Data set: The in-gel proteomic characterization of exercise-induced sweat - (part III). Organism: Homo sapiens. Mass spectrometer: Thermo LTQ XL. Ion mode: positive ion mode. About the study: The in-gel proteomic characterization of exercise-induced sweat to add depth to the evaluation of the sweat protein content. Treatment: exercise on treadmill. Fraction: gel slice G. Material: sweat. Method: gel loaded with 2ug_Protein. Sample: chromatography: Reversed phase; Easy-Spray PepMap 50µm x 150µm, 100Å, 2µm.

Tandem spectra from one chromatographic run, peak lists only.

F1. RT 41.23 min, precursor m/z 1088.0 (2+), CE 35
                   M/Z  RelativeIntensity (%)
                1655.8                     13
                1428.9                     12
                1427.9                     29
                1280.7                     19
                1166.7                     15
                1070.7                     16
                1069.8                     12
                 994.5                     10
                 923.6                     12
                 840.5                     14
                 729.6                     30
                 728.5                    100
                 695.5                     16
                 481.3                     13

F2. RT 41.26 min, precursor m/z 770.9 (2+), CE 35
                   M/Z  RelativeIntensity (%)
                1186.7                      7
                1088.8                      6
                1087.6                    100
                 813.5                      6
                 753.1                      6
                 752.1                      5
                 728.5                     12
                 544.3                      5
                 454.3                     20
                 426.4                     10
                 355.3                      9

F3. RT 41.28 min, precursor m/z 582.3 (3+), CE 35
                   M/Z  RelativeIntensity (%)
                 742.1                     14
                 741.3                    100
                 685.1                     10
                 684.5                     11
                 611.2                      4
                 564.7                      3
                 563.8                      4
                 265.1                      6
                 237.1                     12

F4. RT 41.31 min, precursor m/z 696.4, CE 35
                   M/Z  RelativeIntensity (%)
                 679.3                     19
                 678.3                    100
                 677.5                     39
                 668.5                     52
                 651.5                     21
                 650.0                     16
                 583.4                     98
                 579.4                     27
                 565.5                     19
                 564.9                     21
                 537.3                     64
                 508.1                     35
                 454.2                     37
                 355.3                     18

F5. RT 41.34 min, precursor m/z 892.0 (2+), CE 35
                   M/Z  RelativeIntensity (%)
                1372.7                      4
                1186.7                     19
                1087.7                    100
                 874.2                      5
                 873.3                      4
                 771.1                     47
                 728.6                      4
                 696.4                     31
                 678.3                     10
                 597.4                      5
                 583.3                      5
                 579.3                      8
                 454.2                      4
                 355.2                      3

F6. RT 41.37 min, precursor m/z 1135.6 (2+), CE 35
                   M/Z  RelativeIntensity (%)
                1740.9                      5
                1654.9                      6
                1653.9                     14
                1414.7                      5
                1258.8                      4
                1051.0                     12
                1001.3                    100
                 992.4                      7

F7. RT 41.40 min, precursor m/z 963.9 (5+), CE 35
                   M/Z  RelativeIntensity (%)
                1241.7                      4
                1205.0                      4
                1204.1                    100
                1152.0                     17
                1147.5                      7
                1076.4                      4
                 946.9                      3
                 945.9                      8
                 937.8                      4
                 931.7                      3
                 911.5                      6
                 903.2                     27
                 746.6                      4
                 653.5                      4

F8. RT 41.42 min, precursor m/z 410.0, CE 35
                   M/Z  RelativeIntensity (%)
                 401.1                      6
                 393.1                      8
                 392.1                     32
                 391.2                     42
                 365.3                      9
                 351.0                     18
                 350.0                     53
                 266.0                    100
                 265.0                     44
                 264.1                     24
                 231.9                     90
                 200.0                     30
                 186.1                     28
                 184.1                     17

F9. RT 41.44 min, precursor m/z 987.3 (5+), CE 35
                   M/Z  RelativeIntensity (%)
                1242.8                    100
                1237.1                     13
                1207.5                     15
                1201.2                     15
                1113.4                     14
                1080.8                     13
                1080.1                     16
                1051.3                     11
                1013.7                     14
                 968.8                     11
                 968.0                     21
                 932.4                     71
                 928.0                     16
                 848.2                      9

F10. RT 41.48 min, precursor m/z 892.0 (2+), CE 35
                   M/Z  RelativeIntensity (%)
                1187.9                      6
                1186.7                     18
                1088.7                     33
                1087.6                    100
                 874.4                      5
                 771.2                     65
                 728.5                      7
                 697.5                      7
                 696.4                     35
                 678.3                     11
                 597.4                      5
                 583.4                      5
                 579.2                      9
                 454.2                      6

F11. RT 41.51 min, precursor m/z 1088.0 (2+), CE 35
                   M/Z  RelativeIntensity (%)
                1657.0                     19
                1656.0                     24
                1428.8                     25
                1427.9                     53
                1281.7                     31
                1280.6                     33
                1166.6                     33
                1070.7                     28
                1069.8                     20
                 923.6                     23
                 808.5                     18
                 729.5                     24
                 728.5                    100
                 695.4                     32

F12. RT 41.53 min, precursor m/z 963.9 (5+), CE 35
                   M/Z  RelativeIntensity (%)
                1241.6                      4
                1204.1                    100
                1152.0                     15
                1147.6                      8
                1135.6                      4
                1094.7                      4
                1083.2                      4
                1076.6                      4
                 946.7                      6
                 945.8                      9
                 942.0                      4
                 911.4                     10
                 903.3                     14
                 746.5                      4

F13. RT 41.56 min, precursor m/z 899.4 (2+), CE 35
                   M/Z  RelativeIntensity (%)
                1527.7                     50
                1526.7                    100
                1509.8                     47
                1508.7                     27
                1364.8                     23
                1363.7                     56
                1346.7                     23
                1196.7                     32
                 882.1                     23
                 810.5                     62
                 696.4                     26
                 582.4                     24
                 435.3                     60
                 272.2                     34

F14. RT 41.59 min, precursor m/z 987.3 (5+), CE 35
                   M/Z  RelativeIntensity (%)
                1243.6                     43
                1242.8                    100
                1235.6                     13
                1207.6                     12
                1201.3                     25
                1113.5                     17
                1080.9                     18
                1080.1                     22
                1013.7                     16
                 967.9                     21
                 941.6                     14
                 932.5                     88
                 928.4                     17
                 911.9                     11

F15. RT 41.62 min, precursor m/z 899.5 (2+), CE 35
                   M/Z  RelativeIntensity (%)
                1527.8                     55
                1526.7                    100
                1509.7                     51
                1508.7                     29
                1363.7                     61
                1346.7                     26
                1295.8                     27
                1196.7                     43
                 923.6                     23
                 810.5                     67
                 696.5                     31
                 582.4                     24
                 435.4                     71
                 272.2                     44

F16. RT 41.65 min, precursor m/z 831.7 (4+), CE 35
                   M/Z  RelativeIntensity (%)
                1058.5                     33
                1001.9                    100
                 932.5                     18
                 818.8                     97
                 817.7                     18
                 816.7                     30
                 814.3                     29
                 780.4                     21
                 773.3                     43
                 760.5                     21
                 759.5                     20
                 758.5                     40
                 653.2                     27
                 379.9                     22

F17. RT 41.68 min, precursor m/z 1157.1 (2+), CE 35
                   M/Z  RelativeIntensity (%)
                1952.8                     35
                1562.7                     23
                1498.9                     23
                1301.6                     45
                1284.5                     25
                1283.7                     38
                1140.0                     47
                1139.0                     80
                1129.7                     29
                1127.0                     25
                1125.6                     25
                1111.2                     24
                1095.5                     24
                1012.6                    100

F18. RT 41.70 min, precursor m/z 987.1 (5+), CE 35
                   M/Z  RelativeIntensity (%)
                1242.7                    100
                1236.7                     12
                1207.7                     12
                1113.5                     10
                1080.2                     45
                1013.4                     13
                 969.8                     12
                 968.9                     15
                 967.6                     26
                 946.4                     11
                 932.3                     64
                 928.0                     18
                 911.2                     13
                 847.9                     11

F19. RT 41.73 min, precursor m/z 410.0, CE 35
                   M/Z  RelativeIntensity (%)
                 393.1                     17
                 392.1                     51
                 391.1                     34
                 366.0                     10
                 365.0                     11
                 351.0                     19
                 350.0                     48
                 266.0                     86
                 265.1                     33
                 264.0                     29
                 232.0                    100
                 200.0                     26
                 186.1                     34
                 184.2                     19

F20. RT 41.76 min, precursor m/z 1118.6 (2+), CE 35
                   M/Z  RelativeIntensity (%)
                1492.8                    100
                1475.7                     10
                1421.8                     56
                1404.7                      7
                1368.8                     10
                1258.7                     14
                1205.5                      8
                1017.5                     46
                1008.9                      8
                 978.5                     11
                 815.4                     41
                 744.5                     57
                 613.4                      9
                 542.4                      7

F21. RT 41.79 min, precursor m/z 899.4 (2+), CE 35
                   M/Z  RelativeIntensity (%)
                1526.7                    100
                1509.6                     34
                1508.7                     27
                1363.6                     55
                1346.7                     16
                1295.8                     28
                1196.7                     33
                 923.6                     20
                 882.0                     18
                 810.5                     55
                 696.5                     26
                 582.5                     19
                 435.3                     50
                 272.3                     28

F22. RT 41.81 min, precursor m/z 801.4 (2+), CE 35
                   M/Z  RelativeIntensity (%)
                1389.8                     19
                1340.8                      8
                1146.7                     18
                1032.6                     18
                 919.6                    100
                 772.5                     36
                 695.5                      8
                 685.4                     15
                 683.4                     18
                 666.5                     12
                 665.9                      7
                 553.3                      6
                 538.3                     24
                 375.3                      9

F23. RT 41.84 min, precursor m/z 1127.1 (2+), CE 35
                   M/Z  RelativeIntensity (%)
                1494.9                     64
                1493.8                     50
                1492.9                     38
                1423.6                     50
                1422.5                     59
                1109.6                     27
                1108.6                     34
                1106.5                     22
                1025.7                    100
                 993.4                     25
                 830.5                     38
                 829.4                     32
                 759.3                     30
                 758.4                     52

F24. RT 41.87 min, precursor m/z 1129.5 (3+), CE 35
                   M/Z  RelativeIntensity (%)
                1515.9                     23
                1514.9                     30
                1390.9                     18
                1277.7                     25
                1112.7                     30
                1111.6                     29
                1056.0                     23
                1029.6                     21
                1028.9                    100
                1020.4                     63
                1019.7                     28
                1014.7                     26
                 837.6                     35
                 766.4                     43

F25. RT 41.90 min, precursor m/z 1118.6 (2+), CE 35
                   M/Z  RelativeIntensity (%)
                1492.8                    100
                1475.7                     19
                1421.7                     55
                1404.7                      9
                1258.8                     17
                1100.8                     18
                1097.9                      9
                1017.5                     64
                1008.7                     11
                 978.5                     14
                 815.4                     56
                 744.6                     51
                 613.2                      9
                 542.4                     10

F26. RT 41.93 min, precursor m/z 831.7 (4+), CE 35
                   M/Z  RelativeIntensity (%)
                1108.8                     17
                1058.6                     26
                1002.5                     31
                1001.7                     66
                 944.4                     17
                 932.6                     18
                 818.7                    100
                 814.4                     27
                 813.5                     19
                 798.4                     20
                 773.1                     27
                 759.8                     20
                 758.5                     38
                 605.6                     18

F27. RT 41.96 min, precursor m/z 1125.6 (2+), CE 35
                   M/Z  RelativeIntensity (%)
                1492.7                    100
                1474.9                     23
                1421.8                     51
                1108.8                     26
                1107.6                     43
                1106.6                     27
                1104.1                     36
                1094.7                     44
                1086.1                     23
                1077.1                     31
                1061.9                     27
                1024.6                     55
                 829.4                     64
                 758.3                     67

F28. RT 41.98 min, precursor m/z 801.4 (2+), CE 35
                   M/Z  RelativeIntensity (%)
                1389.9                     12
                1171.7                      9
                1146.7                     12
                1032.6                     16
                 919.6                    100
                 784.3                      9
                 783.5                     15
                 782.7                     18
                 772.5                     30
                 685.4                     14
                 683.4                     13
                 666.4                     14
                 538.5                     19
                 375.3                      9

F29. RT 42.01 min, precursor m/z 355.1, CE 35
                   M/Z  RelativeIntensity (%)
                 339.2                      3
                 337.0                      6
                 285.0                     16
                 267.0                    100
                 159.0                      4

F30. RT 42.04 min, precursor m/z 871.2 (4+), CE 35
                   M/Z  RelativeIntensity (%)
                1198.5                    100
                1148.9                     32
                1133.8                      6
                1112.9                      4
                1088.8                     13
                1087.7                     49
                1055.8                     18
                 972.2                      5
                 971.6                     13
                 799.3                     48
                 766.3                     17
                 728.6                      8
                 545.0                      9
                 544.3                     38

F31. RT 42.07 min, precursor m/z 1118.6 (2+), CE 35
                   M/Z  RelativeIntensity (%)
                1492.7                    100
                1475.8                     13
                1421.7                     78
                1404.2                     12
                1368.6                     16
                1258.6                     15
                1100.6                     27
                1097.7                     15
                1096.8                     18
                1017.5                     57
                 978.2                     21
                 815.4                     54
                 744.5                     76
                 542.3                     13

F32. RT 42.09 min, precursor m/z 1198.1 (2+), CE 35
                   M/Z  RelativeIntensity (%)
                1943.0                     23
                1942.0                     22
                1791.1                     31
                1634.8                     37
                1457.6                     28
                1184.5                     33
                1181.7                     41
                1180.8                    100
                1179.9                     43
                1175.4                     29
                1142.2                     26
                1141.6                     26
                1035.2                     36
                 938.6                     23

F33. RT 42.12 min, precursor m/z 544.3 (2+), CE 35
                   M/Z  RelativeIntensity (%)
                 991.7                      7
                 990.6                      9
                 844.8                     22
                 843.6                     84
                 729.7                     26
                 728.5                    100
                 534.8                      5
                 527.1                      5
                 526.1                     22
                 525.3                      6
                 361.3                      8
                 360.1                     53
                 245.0                     12
                 217.2                     16

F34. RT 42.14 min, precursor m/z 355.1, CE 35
                   M/Z  RelativeIntensity (%)
                 339.1                      4
                 337.1                      4
                 285.0                     17
                 267.0                    100

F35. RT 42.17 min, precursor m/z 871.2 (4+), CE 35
                   M/Z  RelativeIntensity (%)
                1198.8                     85
                1198.1                    100
                1149.3                     25
                1148.6                     35
                1088.7                     22
                1087.7                     91
                1056.3                     13
                1055.6                     19
                 971.8                     38
                 799.3                     97
                 766.2                     30
                 756.9                     11
                 728.5                     18
                 544.5                     80

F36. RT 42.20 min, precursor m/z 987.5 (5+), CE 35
                   M/Z  RelativeIntensity (%)
                1242.9                     92
                1242.3                     32
                1207.6                     18
                1201.1                     24
                1113.3                     20
                1080.2                     41
                1051.1                     11
                 969.4                     33
                 968.5                     23
                 967.7                     27
                 932.4                    100
                 928.2                     14
                 927.4                     12
                 848.3                     13

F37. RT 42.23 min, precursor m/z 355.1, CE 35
                   M/Z  RelativeIntensity (%)
                 339.0                      5
                 337.2                      4
                 284.9                     17
                 267.0                    100

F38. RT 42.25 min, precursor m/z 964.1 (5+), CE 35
                   M/Z  RelativeIntensity (%)
                1309.5                      6
                1308.8                      5
                1241.8                      4
                1204.4                    100
                1203.7                     19
                1152.4                     14
                1151.8                      9
                1147.6                     11
                1076.7                      4
                 946.3                      8
                 912.0                      4
                 911.3                      6
                 903.5                     22
                 746.7                      8

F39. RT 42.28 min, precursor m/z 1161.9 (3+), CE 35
                   M/Z  RelativeIntensity (%)
                1541.9                     36
                1540.8                     23
                1378.7                     47
                1372.9                     17
                1198.5                     60
                1143.9                     39
                1143.2                     38
                1116.1                     24
                1088.6                     53
                1087.7                    100
                1067.0                     16
                 972.5                     19
                 957.5                     19
                 728.7                     38

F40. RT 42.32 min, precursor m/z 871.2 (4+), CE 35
                   M/Z  RelativeIntensity (%)
                1199.3                      6
                1198.4                    100
                1148.9                     37
                1088.7                     14
                1087.7                     51
                1055.8                     19
                 971.6                     14
                 853.4                      6
                 852.5                      6
                 843.6                      7
                 799.3                     52
                 766.3                     14
                 728.5                      7
                 544.5                     44

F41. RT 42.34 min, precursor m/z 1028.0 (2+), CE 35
                   M/Z  RelativeIntensity (%)
                1668.9                     19
                1667.9                     30
                1611.0                     20
                1385.9                     37
                1200.8                     28
                1199.7                     87
                1011.6                     28
                1010.8                     25
                 927.7                    100
                 897.7                     20
                 839.5                     18
                 834.4                     26
                 806.0                     24
                 677.5                     25

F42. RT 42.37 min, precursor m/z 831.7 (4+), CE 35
                   M/Z  RelativeIntensity (%)
                1284.2                     19
                1058.2                     30
                1001.9                     90
                 882.2                     25
                 818.7                    100
                 816.5                     24
                 814.5                     23
                 813.6                     30
                 798.6                     25
                 780.4                     25
                 773.3                     44
                 759.6                     21
                 758.5                     41
                 707.7                     19

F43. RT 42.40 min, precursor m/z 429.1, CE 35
                   M/Z  RelativeIntensity (%)
                 411.2                      7
                 410.4                      6
                 358.9                      8
                 358.1                      6
                 341.1                    100
                 319.0                      6

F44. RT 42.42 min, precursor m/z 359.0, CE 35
                   M/Z  RelativeIntensity (%)
                 358.7                      6
                 342.2                      6
                 341.0                    100
                 326.9                      7
                 323.1                      4
                 313.3                      3
                 288.0                      4
                 271.0                      5
                 270.0                     14
                 269.1                     13
                 268.3                      5
                 246.2                      4
                 245.0                      4

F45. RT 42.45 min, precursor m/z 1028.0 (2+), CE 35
                   M/Z  RelativeIntensity (%)
                1669.0                     20
                1667.8                     30
                1385.7                     32
                1200.8                     32
                1199.8                     66
                1011.7                     26
                1010.8                     38
                1009.9                     24
                 927.8                    100
                 839.5                     24
                 835.1                     22
                 834.5                     29
                 806.2                     45
                 677.5                     26

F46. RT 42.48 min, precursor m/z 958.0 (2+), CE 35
                   M/Z  RelativeIntensity (%)
                1472.9                     28
                1187.1                     21
                1070.7                     23
                1057.7                     30
                1055.5                     34
                1013.6                     26
                 940.5                     71
                 939.4                     84
                 935.8                     24
                 845.7                    100
                 844.2                     21
                 788.6                     21
                 787.6                     36
                 561.2                     20

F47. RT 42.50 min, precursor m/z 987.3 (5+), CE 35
                   M/Z  RelativeIntensity (%)
                1243.1                    100
                1242.5                     40
                1207.6                     21
                1201.2                     30
                1189.4                     13
                1113.6                     21
                1080.4                     32
                1051.2                     11
                1014.0                     13
                 969.7                     12
                 968.9                     20
                 968.0                     24
                 932.3                     77
                 927.8                     28

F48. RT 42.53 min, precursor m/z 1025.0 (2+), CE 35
                   M/Z  RelativeIntensity (%)
                1527.1                     34
                1516.6                     39
                1279.9                     34
                1227.7                     43
                1202.8                     36
                1150.4                     33
                1016.4                     28
                1007.6                     63
                1006.7                    100
                 990.8                     31
                 988.6                     48
                 910.9                     33
                 908.9                     40
                 533.3                     31

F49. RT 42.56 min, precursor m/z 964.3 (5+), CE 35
                   M/Z  RelativeIntensity (%)
                1309.1                      8
                1241.9                      5
                1204.1                    100
                1171.8                      5
                1152.3                     25
                1148.1                      6
                1147.3                      5
                1082.8                      5
                1076.4                      7
                 946.1                     14
                 911.6                      6
                 903.3                     26
                 746.6                      7
                 653.4                      5

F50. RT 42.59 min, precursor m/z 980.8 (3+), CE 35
                   M/Z  RelativeIntensity (%)
                1426.7                     21
                1332.8                     27
                1220.7                     33
                1219.7                    100
                 962.3                     14
                 927.0                     24
                 891.5                     40
                 880.7                     20
                 757.9                     20
                 724.3                     10
                 723.2                     10
                 706.1                     11
                 610.2                     12
                 497.2                      9

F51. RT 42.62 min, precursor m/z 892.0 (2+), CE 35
                   M/Z  RelativeIntensity (%)
                1187.8                      8
                1186.8                     18
                1088.6                     36
                1087.7                    100
                 874.1                     11
                 860.3                     27
                 859.6                     24
                 771.3                     68
                 697.5                      7
                 696.4                     40
                 678.4                     13
                 597.5                      7
                 579.3                      7
                 454.3                      7

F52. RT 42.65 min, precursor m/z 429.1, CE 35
                   M/Z  RelativeIntensity (%)
                 411.0                      8
                 359.0                      4
                 358.3                      8
                 341.0                    100
                 318.9                      5

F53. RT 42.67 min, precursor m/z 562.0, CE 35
                   M/Z  RelativeIntensity (%)
                 544.1                     52
                 543.2                     34
                 525.4                      9
                 503.1                      9
                 502.1                     18
                 448.1                      9
                 418.1                    100
                 384.1                     21
                 352.1                     11
                 338.0                     16
                 336.2                     11
                 266.2                      8
                 265.1                     10
                 232.0                     12

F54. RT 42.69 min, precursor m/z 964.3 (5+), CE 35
                   M/Z  RelativeIntensity (%)
                1308.7                      6
                1204.1                    100
                1152.2                     28
                1147.5                      8
                1123.3                      8
                 945.7                     13
                 940.8                      5
                 932.6                      8
                 931.9                      7
                 927.7                      6
                 926.0                      5
                 911.5                      5
                 903.4                     17
                 653.6                      6

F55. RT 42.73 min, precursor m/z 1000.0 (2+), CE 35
                   M/Z  RelativeIntensity (%)
                1395.8                     37
                1394.7                    100
                1298.6                      3
                1254.4                      3
                 982.3                      9
                 981.6                      4
                 605.3                     12
                 587.2                     17
                 569.3                      6
                 470.3                      5

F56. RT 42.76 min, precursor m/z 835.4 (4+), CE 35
                   M/Z  RelativeIntensity (%)
                1291.1                     50
                1009.5                     44
                1008.7                     65
                 932.6                     30
                 855.3                     33
                 822.1                    100
                 817.5                     54
                 803.1                     80
                 797.2                     34
                 780.8                     31
                 780.1                     43
                 765.3                     80
                 759.6                     54
                 758.6                     81

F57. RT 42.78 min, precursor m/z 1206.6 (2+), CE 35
                   M/Z  RelativeIntensity (%)
                1920.0                     43
                1918.9                     38
                1849.2                     33
                1848.0                     55
                1776.9                     56
                1705.8                     34
                1188.8                     70
                1115.1                     39
                1095.6                     47
                1087.2                     61
                1086.6                     68
                1065.6                     31
                 988.6                    100
                 972.3                     35

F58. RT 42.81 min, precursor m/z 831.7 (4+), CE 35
                   M/Z  RelativeIntensity (%)
                1284.4                     35
                1069.5                     35
                1059.0                     32
                1058.2                     44
                1002.3                     58
                1001.6                     71
                 818.8                    100
                 816.8                     47
                 815.8                     36
                 814.5                     37
                 813.7                     48
                 773.1                     50
                 759.7                     39
                 758.5                     61

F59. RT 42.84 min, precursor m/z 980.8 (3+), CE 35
                   M/Z  RelativeIntensity (%)
                1426.9                     54
                1220.7                     51
                1219.7                     58
                1159.7                     40
                 964.8                     31
                 963.9                     91
                 962.8                     81
                 959.3                     32
                 927.1                     95
                 923.5                     26
                 908.4                     34
                 892.2                     28
                 891.5                     88
                 758.0                    100

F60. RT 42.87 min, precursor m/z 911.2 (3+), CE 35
                   M/Z  RelativeIntensity (%)
                1179.9                     14
                1138.5                     77
                1082.0                     25
                1075.9                    100
                1067.5                     21
                1066.7                     35
                 967.7                     21
                 893.4                     14
                 883.3                     25
                 854.7                     32
                 755.6                     20
                 582.6                     26
                 469.5                     14
                 457.4                     22
